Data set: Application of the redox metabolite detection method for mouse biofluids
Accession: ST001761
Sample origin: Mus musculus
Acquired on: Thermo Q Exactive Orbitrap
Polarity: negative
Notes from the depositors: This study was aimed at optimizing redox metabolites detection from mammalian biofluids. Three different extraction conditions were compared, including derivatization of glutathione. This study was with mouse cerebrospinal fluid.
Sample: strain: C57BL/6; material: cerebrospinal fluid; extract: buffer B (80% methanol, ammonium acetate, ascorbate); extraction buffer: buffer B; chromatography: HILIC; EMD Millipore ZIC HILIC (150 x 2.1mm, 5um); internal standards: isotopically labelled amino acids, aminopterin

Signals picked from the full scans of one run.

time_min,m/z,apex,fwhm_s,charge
8.29,318.048,2.8e4,5,-
8.29,219.013,2.7e4,17,-
8.29,315.058,2.0e4,18,-
8.31,334.992,8.4e4,18,-
8.31,316.982,6.2e4,18,-
8.31,372.991,2.5e4,9,-
8.32,325.096,1.5e5,11,1
8.32,324.099,3.8e4,8,-
8.32,247.046,3.5e4,17,-
8.32,146.018,3.2e4,12,-
8.32,173.119,2.7e4,8,-
8.32,182.076,2.5e4,12,-
8.32,227.129,2.5e4,6,-
8.32,123.009,2.4e4,9,-
8.34,324.058,8.7e4,15,1
8.34,331.029,5.7e4,14,-
8.34,174.041,5.6e4,18,-
8.34,327.058,3.4e4,9,-
8.34,230.980,2.6e4,11,-
8.34,203.054,2.6e4,11,-
8.34,358.042,2.5e4,5,-
8.34,286.912,2.4e4,12,-
8.34,143.010,2.2e4,6,-
8.34,125.097,2.0e4,23,-
8.34,317.110,1.9e4,9,-
8.36,262.976,6.5e4,15,-
8.37,197.005,9.8e4,15,-
8.37,308.996,4.4e4,15,-
8.37,232.046,3.5e4,3,-
8.37,302.969,3.5e4,12,-
8.37,125.900,3.5e4,11,-
8.37,204.914,3.4e4,17,-
8.37,103.040,3.2e4,78,-
8.37,386.974,2.8e4,14,-
8.37,170.834,2.8e4,12,-
8.37,211.025,2.2e4,15,-
8.39,217.049,7.1e4,12,-
8.39,162.960,5.6e4,27,-
8.39,210.932,4.3e4,24,-
8.39,219.046,3.7e4,11,-
8.39,121.041,3.2e4,26,-
8.39,183.103,2.9e4,47,-
8.39,228.994,2.7e4,14,-
8.39,107.050,2.6e4,18,-
8.39,123.057,2.6e4,39,-
8.39,151.077,2.0e4,26,-
8.39,314.014,2.0e4,12,-
8.39,296.952,1.9e4,12,-
8.41,246.930,1.9e4,13,-
8.42,166.055,1.3e5,51,-
8.42,208.935,8.7e4,21,-
8.42,122.968,8.3e4,17,-
8.42,222.915,4.6e4,14,-
8.42,140.978,4.5e4,32,-
8.42,152.036,3.7e4,51,-
8.42,185.013,3.2e4,15,-
8.42,180.927,2.9e4,17,-
8.42,277.145,2.8e4,19,-
8.42,290.089,2.7e4,13,-
8.42,150.002,2.7e4,47,-
8.42,153.092,2.2e4,12,-
8.42,130.015,2.1e4,6,-
8.42,276.932,2.0e4,19,-
8.44,375.115,3.8e4,18,-
8.44,279.059,8.6e4,3,-
8.44,188.940,8.1e4,27,-
8.44,226.997,6.9e4,24,-
8.44,156.943,5.5e4,36,-
8.44,127.077,4.0e4,294,-
8.44,220.147,3.1e4,5,-
8.44,258.921,3.1e4,27,-
8.44,137.905,2.7e4,18,-
8.44,140.966,2.4e4,21,-
8.44,194.940,2.4e4,9,-
8.44,149.061,1.9e4,15,-
8.44,92.026,1.9e4,14,-
8.44,163.077,1.9e4,20,-
8.44,213.144,1.8e4,14,-
8.47,96.978,1.1e5,8,-
8.47,166.015,2.0e4,18,-
8.47,213.150,1.9e4,23,-
8.47,383.101,1.9e4,6,-
8.49,228.932,6.7e4,24,-
8.49,206.950,5.6e4,30,-
8.49,135.945,5.6e4,47,-
8.49,93.019,3.7e4,17,-
8.49,276.045,3.1e4,19,-
8.49,179.989,3.1e4,65,-
8.49,144.031,2.5e4,18,-
8.49,180.958,2.4e4,29,-
8.49,262.153,2.3e4,8,-
8.52,102.056,4.8e4,141,-
8.52,149.010,3.5e4,81,-
8.52,135.037,3.0e4,8,-
8.52,225.186,2.3e4,5,-
8.52,223.077,2.2e4,5,-
8.52,244.906,2.2e4,11,-
8.52,212.075,2.1e4,30,-
8.55,125.900,3.0e4,8,-
8.55,245.030,1.9e4,5,-
8.57,201.052,1.0e5,18,-
8.57,135.025,7.4e4,18,-
8.57,83.014,3.9e4,23,-
8.57,201.114,2.8e4,17,-
8.57,141.031,2.2e4,18,-
8.60,147.030,1.9e5,80,-
8.60,153.020,1.3e5,18,-
8.60,350.074,4.2e4,14,-
8.60,199.098,2.9e4,81,-
8.60,170.046,2.3e4,11,-
8.60,124.041,2.2e4,26,-
8.60,199.134,2.0e4,14,-
8.62,111.009,1.1e5,9,-
8.62,99.009,1.0e5,20,-
8.62,142.999,4.6e4,6,-
8.62,330.081,4.1e4,8,-
8.62,194.940,2.5e4,6,-
8.62,262.153,2.3e4,5,-
8.62,169.099,2.3e4,12,-
8.62,156.031,2.0e4,17,-
8.62,77.970,1.9e4,6,-
8.65,154.062,1.2e5,5,-
8.65,228.999,1.2e5,18,-
8.65,215.020,8.5e4,17,-
8.65,343.032,7.9e4,27,-
8.65,309.103,7.4e4,12,-
8.65,159.067,3.7e4,44,-
8.65,294.180,2.7e4,8,-
8.65,261.026,2.7e4,18,-
8.65,151.052,2.3e4,24,-
8.65,239.078,1.9e4,25,-
8.67,275.054,5.6e4,20,-
8.67,248.047,4.6e4,5,-
8.67,135.037,4.0e4,8,-
8.67,260.042,2.4e4,3,-
8.67,227.020,2.3e4,11,-
8.67,170.997,2.1e4,9,-
8.67,207.013,1.9e4,12,-
8.70,96.978,9.4e4,14,-
8.70,111.009,9.3e4,5,-
8.70,135.025,8.8e4,14,-
8.70,439.150,7.4e4,14,1
8.70,207.003,5.6e4,15,-
8.70,157.015,5.4e4,26,-
8.70,235.122,4.0e4,33,-
8.70,166.044,3.8e4,24,-
8.70,173.958,2.8e4,44,-
8.70,316.098,2.4e4,6,-
8.70,130.015,2.2e4,11,-
8.70,146.962,2.0e4,9,-
8.70,135.020,2.0e4,9,-
8.70,252.926,1.9e4,8,-
8.72,113.036,1.5e5,20,-
8.72,99.009,1.1e5,21,-
8.72,273.073,8.1e4,9,-
8.72,142.999,5.3e4,6,-
8.72,154.015,4.0e4,38,-
8.72,221.183,3.1e4,6,-
8.72,94.977,2.3e4,11,-
8.72,163.113,2.1e4,8,-
8.72,337.206,1.9e4,8,-
8.75,298.115,1.7e5,13,1
8.75,185.021,1.2e5,18,-
8.75,303.126,1.2e5,14,1
8.75,291.036,3.0e4,17,-
8.75,176.044,2.8e4,15,-
8.75,126.020,2.7e4,54,-
8.75,174.956,2.1e4,17,-
8.75,74.025,2.0e4,21,-
8.75,427.128,1.9e4,5,-
8.77,112.986,9.0e4,41,-
8.77,83.014,4.5e4,6,-
8.77,135.045,4.1e4,29,-
8.77,262.057,3.5e4,10,-
8.77,96.985,3.4e4,83,-
8.77,103.004,3.2e4,48,-
8.77,177.041,3.0e4,17,-
8.77,223.997,2.9e4,6,-
8.77,287.042,2.9e4,15,-
8.77,131.072,2.8e4,20,-
8.77,194.940,2.6e4,15,-
8.77,299.045,2.4e4,11,-
8.77,218.068,2.2e4,15,-
8.77,213.144,1.9e4,23,-
8.77,246.996,1.9e4,6,-
8.80,394.967,1.8e5,3,1
8.80,293.050,1.7e5,3,-
8.80,220.008,1.4e5,3,-
8.80,218.034,6.8e4,27,-
8.80,182.010,6.8e4,414,-
8.80,172.143,3.8e4,197,-
8.80,127.999,2.7e4,36,-
8.80,162.077,2.3e4,14,-
8.80,159.030,2.3e4,6,-
8.80,239.202,2.1e4,27,-
8.80,107.051,2.1e4,6,-
8.80,225.187,2.1e4,6,-
8.80,353.091,1.9e4,14,-
8.82,114.020,1.6e5,5,-
8.82,237.125,1.2e5,49,-
8.82,307.085,5.4e4,23,-
8.82,125.025,5.3e4,32,-
8.82,155.066,4.3e4,15,-
8.82,99.045,3.8e4,259,-
8.82,139.015,2.5e4,24,-
8.82,92.026,2.5e4,20,-
8.82,294.135,2.3e4,24,-
8.82,188.057,2.0e4,12,-
8.85,185.056,7.1e4,15,-
8.85,333.051,6.9e4,15,-
8.85,232.925,6.0e4,24,-
8.85,343.138,5.9e4,12,-
8.85,93.019,2.8e4,8,-
8.85,334.127,2.7e4,12,-
8.85,170.997,2.1e4,6,-
8.85,298.990,2.0e4,14,-
8.87,220.008,1.8e5,3,-
8.87,86.000,1.7e5,6,-
8.87,115.004,1.3e5,45,-
8.87,85.030,1.2e5,48,-
8.87,315.094,1.2e5,12,-
8.87,135.036,1.1e5,6,-
8.87,96.978,1.0e5,6,-
8.87,154.999,8.9e4,17,-
8.87,313.024,7.8e4,5,-
8.87,188.021,6.2e4,21,-
8.87,153.017,6.1e4,29,-
8.87,133.015,6.1e4,23,-
8.87,162.071,5.9e4,15,-
8.87,169.015,5.6e4,6,-
8.87,239.141,5.0e4,26,-
8.87,125.900,4.7e4,11,-
8.87,127.004,4.5e4,57,-
8.87,149.046,4.5e4,35,-
8.87,245.031,4.1e4,27,-
8.87,124.988,4.0e4,47,-
8.87,196.011,3.4e4,20,-
8.87,116.035,3.2e4,57,-
8.87,331.031,3.1e4,4,-
8.87,417.189,2.9e4,16,-
8.87,306.986,2.8e4,8,-
8.87,251.016,2.7e4,5,-
8.87,144.976,2.5e4,6,-
8.87,238.008,2.3e4,5,-
8.87,211.025,2.0e4,6,-
8.87,334.992,2.0e4,5,-
8.89,353.201,1.9e4,9,-
8.90,130.062,1.3e5,15,-
8.90,123.902,1.2e5,89,-
8.90,359.121,8.2e4,21,-
8.90,547.169,7.3e4,15,1
8.90,95.014,6.3e4,33,-
8.90,142.999,5.8e4,8,-
8.90,310.126,5.8e4,13,-
8.90,282.034,5.8e4,29,-
8.90,226.997,5.0e4,10,-
8.90,103.999,5.0e4,122,-
8.90,122.033,4.6e4,21,-
8.90,218.950,3.7e4,26,-
8.90,340.204,3.7e4,35,-
8.90,266.152,3.4e4,20,-
8.90,258.009,3.4e4,8,-
8.90,309.175,3.3e4,15,-
8.90,247.063,3.0e4,5,-
8.90,130.999,2.8e4,12,-
8.90,192.037,2.6e4,8,-
8.90,328.926,2.4e4,12,-
8.90,546.173,2.3e4,15,-
8.90,149.995,2.2e4,51,-
8.90,165.997,2.1e4,6,-
8.90,139.999,2.1e4,6,-
8.90,254.016,2.0e4,12,-
8.90,376.071,2.0e4,11,-
8.90,244.986,1.9e4,12,-
8.92,463.094,4.2e4,21,-
8.92,87.009,1.5e5,74,-
8.92,119.035,1.4e5,30,-
8.92,141.017,7.3e4,27,-
8.92,135.045,4.5e4,51,-
8.92,212.066,2.4e4,12,-
8.92,381.102,1.9e4,5,-
8.95,151.040,1.5e5,321,-
8.95,90.972,1.3e5,60,-
8.95,141.007,7.1e4,8,-
8.95,135.036,4.8e4,9,-
8.95,152.044,4.5e4,21,-
8.95,144.031,3.2e4,53,-
8.95,93.019,2.7e4,8,-
8.95,119.050,2.6e4,48,-
8.97,394.966,1.5e5,3,-
8.97,293.050,8.0e4,3,-
8.97,419.068,2.7e4,5,-
8.97,143.035,1.5e5,41,-
8.97,174.017,1.0e5,17,-
8.97,205.053,5.6e4,24,-
8.97,224.066,3.0e4,8,-
8.97,287.041,2.2e4,3,-
8.97,379.070,2.0e4,18,-
8.97,236.979,1.9e4,9,-
8.97,212.075,1.9e4,12,-
9.00,101.061,1.6e5,137,-
9.00,131.035,1.1e5,38,-
9.00,229.969,1.0e5,21,-
9.00,361.008,8.6e4,35,1
9.00,269.961,6.7e4,11,-
9.00,217.047,5.2e4,14,-
9.00,114.015,4.0e4,6,-
9.00,92.048,3.7e4,17,-
9.00,361.039,3.4e4,9,-
9.00,335.933,2.5e4,10,-
9.00,211.134,2.2e4,23,-
9.00,202.073,2.1e4,6,-
9.00,364.053,2.1e4,14,-
9.00,267.995,2.0e4,12,-
9.00,125.097,2.0e4,12,-
9.02,339.057,4.1e4,10,-
9.02,186.012,8.1e4,12,-
9.02,185.082,4.1e4,119,-
9.02,169.088,4.0e4,51,-
9.02,444.046,3.5e4,8,-
9.02,114.937,2.9e4,50,-
9.02,360.012,2.7e4,15,-
9.02,97.030,2.3e4,27,-
9.02,454.937,2.3e4,8,-
9.02,265.945,2.1e4,6,-
9.02,165.997,1.9e4,6,-
9.05,223.029,8.3e4,38,-
9.05,126.003,3.8e4,21,-
9.05,145.124,3.5e4,195,-
9.05,362.078,3.4e4,11,-
9.05,581.999,2.5e4,11,-
9.05,249.171,2.1e4,12,-
9.05,137.941,1.9e4,6,-
9.07,384.019,3.7e4,15,-
9.07,247.967,1.9e4,22,-
9.07,394.966,1.4e5,5,1
9.07,363.075,1.3e5,11,-
9.07,416.981,1.3e5,15,1
9.07,247.979,1.0e5,20,-
9.07,73.030,8.9e4,141,-
9.07,70.030,8.4e4,20,-
9.07,154.012,7.0e4,21,-
9.07,185.996,6.9e4,11,-
9.07,374.054,6.9e4,9,1
9.07,115.017,4.6e4,17,-
9.07,163.997,4.5e4,21,-
9.07,278.999,3.3e4,11,-
9.07,125.900,3.1e4,13,-
9.07,96.009,3.1e4,51,-
9.07,173.046,2.8e4,24,-
9.07,116.080,2.8e4,24,-
9.07,223.961,2.5e4,17,-
9.07,125.061,2.5e4,17,-
9.07,388.050,2.3e4,11,-
9.07,359.043,2.0e4,5,-
9.07,123.009,2.0e4,15,-
9.07,356.977,2.0e4,11,-
9.07,327.036,1.9e4,5,-
9.07,283.973,1.9e4,18,-
9.09,319.048,6.3e4,5,-
9.09,249.042,2.2e4,3,-
9.10,438.963,1.2e5,18,-
9.10,113.012,5.5e4,18,-
9.10,241.962,3.0e4,15,-
9.10,346.056,2.5e4,7,-
9.10,373.058,2.2e4,6,-
9.10,235.032,2.1e4,8,-
9.10,437.948,2.0e4,8,-
9.10,140.036,2.0e4,24,-
9.10,318.052,1.9e4,6,-
9.12,410.974,3.3e4,10,-
9.12,186.013,9.9e4,12,-
9.12,603.994,8.8e4,11,1
9.12,187.002,4.8e4,17,-
9.12,125.036,3.5e4,23,-
9.12,213.050,3.0e4,15,-
9.12,323.014,2.2e4,15,-
9.12,305.052,1.9e4,8,-
9.14,541.995,2.7e4,11,-
9.15,188.009,1.8e5,17,-
9.15,333.002,1.3e5,13,1
9.15,98.025,1.0e5,29,-
9.15,239.065,5.5e4,13,-
9.15,85.017,5.2e4,17,-
9.15,625.978,3.3e4,5,-
9.15,367.957,2.9e4,10,-
9.15,183.103,2.5e4,12,-
9.15,227.065,2.5e4,12,-
9.15,354.984,2.4e4,16,-
9.15,209.031,2.4e4,6,-
9.15,812.991,2.2e4,6,-
9.17,93.035,1.2e5,72,-
9.17,96.978,9.5e4,24,-
9.17,114.024,6.1e4,15,-
9.17,370.021,3.5e4,15,-
9.17,91.040,3.3e4,65,-
9.17,92.026,2.6e4,8,-
9.17,127.040,2.4e4,17,-
9.17,94.984,2.3e4,6,-
9.17,97.030,2.3e4,9,-
